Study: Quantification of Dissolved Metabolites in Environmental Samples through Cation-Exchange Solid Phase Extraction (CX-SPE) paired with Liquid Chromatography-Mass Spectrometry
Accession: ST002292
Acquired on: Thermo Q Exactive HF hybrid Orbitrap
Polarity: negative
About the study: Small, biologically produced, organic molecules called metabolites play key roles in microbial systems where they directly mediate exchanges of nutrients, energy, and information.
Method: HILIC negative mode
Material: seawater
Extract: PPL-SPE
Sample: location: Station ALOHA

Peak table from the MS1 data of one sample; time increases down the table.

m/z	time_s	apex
66.017	321	4.3e4
214.081	324	1.4e5
189.066	324	4.3e4
239.140	325	1.4e5
156.944	325	4.3e4
178.073	326	4.2e4
154.062	326	4.1e4
88.003	328	3.8e4
226.181	328	3.8e4
285.099	328	3.8e4
212.877	329	3.8e4
224.013	330	1.1e5
172.070	330	4.5e4
61.036	334	7.7e4
61.027	334	7.1e4
169.834	334	5.8e4
260.130	334	4.1e4
211.062	335	5.3e4
177.078	336	2.6e5
198.078	336	1.7e5
134.072	336	1.4e5
200.094	336	1.3e5
204.089	336	9.0e4
232.084	336	5.1e4
112.051	336	4.9e4
175.062	336	2.3e5
162.067	336	2.2e5
108.056	336	2.2e5
93.008	336	2.2e5
144.056	336	2.0e5
116.024	336	2.0e5
173.083	336	1.9e5
89.013	336	1.8e5
135.067	336	1.8e5
149.046	336	1.7e5
108.019	336	1.7e5
121.040	336	1.7e5
160.051	336	1.6e5
190.073	336	1.5e5
161.046	336	1.4e5
119.061	336	1.4e5
216.089	336	1.4e5
174.078	336	1.3e5
146.035	336	1.3e5
185.083	336	1.3e5
133.040	336	1.2e5
156.056	336	1.2e5
158.047	336	1.1e5
210.078	336	1.1e5
183.067	336	1.0e5
117.045	336	1.0e5
160.062	336	9.9e4
191.094	336	9.2e4
188.094	336	8.8e4
158.072	336	8.5e4
174.067	336	8.3e4
115.029	336	7.8e4
199.073	336	7.3e4
243.100	336	7.1e4
176.082	336	7.1e4
147.031	336	6.3e4
179.057	336	6.1e4
218.105	336	5.7e4
240.101	336	4.6e4
181.051	336	4.4e4
189.089	336	4.3e4
251.105	336	4.2e4
240.089	336	4.1e4
61.017	337	2.3e5
123.067	337	1.4e5
138.030	337	8.0e4
187.073	337	7.8e4
61.998	337	7.1e4
146.046	337	7.0e4
180.078	337	4.7e4
226.073	337	4.6e4
215.105	337	4.3e4
96.044	337	3.9e4
94.996	338	5.5e4
157.012	339	4.3e4
244.084	340	3.8e4
198.004	340	3.8e4
167.053	341	1.2e5
61.017	341	9.7e4
212.132	341	6.4e4
265.158	341	5.0e4
61.010	341	4.1e4
270.099	341	3.8e4
164.065	341	3.7e4
79.956	342	1.8e5
266.117	342	4.0e4
238.921	343	6.1e4
157.086	344	4.3e4
149.054	345	4.2e4
61.027	346	6.2e4
95.984	347	4.7e4
115.050	348	5.3e4
198.954	349	4.6e4
94.997	349	3.9e4
326.188	350	6.2e4
167.836	351	5.2e4
111.008	351	3.8e4
206.912	351	3.8e4
61.002	352	1.5e5
239.093	352	4.8e4
204.914	352	4.6e4
185.154	352	4.3e4
103.039	353	3.9e4
169.834	354	6.8e4
109.941	355	4.3e4
116.024	356	1.9e5
161.046	356	1.2e5
164.046	356	1.0e5
215.093	356	8.0e4
146.046	356	5.5e4
269.116	356	4.9e4
172.051	356	4.7e4
168.030	356	4.1e4
61.018	357	9.4e4
241.218	357	6.2e4
226.010	357	4.2e4
164.057	359	4.5e4
61.028	361	6.9e4
328.156	361	5.0e4
76.987	362	9.1e4
285.272	362	4.0e4
69.008	363	1.1e5
386.183	363	4.0e4
172.142	363	3.7e4
61.010	365	4.7e4
94.997	365	4.1e4
151.051	365	4.0e4
220.084	366	4.1e4
141.055	369	4.6e4
212.135	369	4.6e4
61.001	369	1.9e5
166.014	369	3.9e4
129.091	370	7.3e4
66.009	371	2.5e5
108.019	371	1.2e5
138.067	372	2.0e5
61.018	372	9.3e4
84.019	372	8.4e4
295.094	372	3.9e4
137.046	373	8.8e4
147.031	373	6.0e4
149.035	373	3.9e4
196.074	378	4.0e4
123.067	379	1.4e5
69.008	379	1.2e5
79.029	379	9.0e4
135.030	379	8.7e4
187.073	379	6.8e4
230.068	379	5.8e4
241.907	379	5.6e4
123.019	380	6.0e4
191.094	381	2.7e5
94.040	381	2.7e5
160.051	381	2.6e5
97.040	381	2.6e5
185.083	381	2.5e5
161.046	381	2.5e5
161.083	381	2.5e5
178.062	381	2.4e5
135.056	381	2.4e5
158.046	381	2.4e5
67.029	381	2.4e5
210.079	381	2.3e5
158.072	381	2.3e5
183.067	381	2.3e5
173.046	381	2.2e5
174.078	381	2.2e5
190.073	381	2.2e5
119.048	381	2.1e5
146.035	381	2.0e5
116.024	381	2.0e5
151.062	381	1.9e5
125.035	381	1.9e5
228.089	381	1.9e5
111.019	381	1.9e5
126.066	381	1.9e5
239.106	381	1.8e5
164.082	381	1.8e5
188.094	381	1.8e5
176.083	381	1.7e5
230.105	381	1.7e5
203.093	381	1.7e5
201.089	381	1.7e5
174.067	381	1.7e5
165.078	381	1.7e5
84.019	381	1.7e5
199.074	381	1.7e5
162.078	381	1.6e5
139.051	381	1.6e5
149.083	381	1.6e5
223.074	381	1.6e5
156.056	381	1.6e5
215.105	381	1.6e5
243.100	381	1.5e5
191.057	381	1.5e5
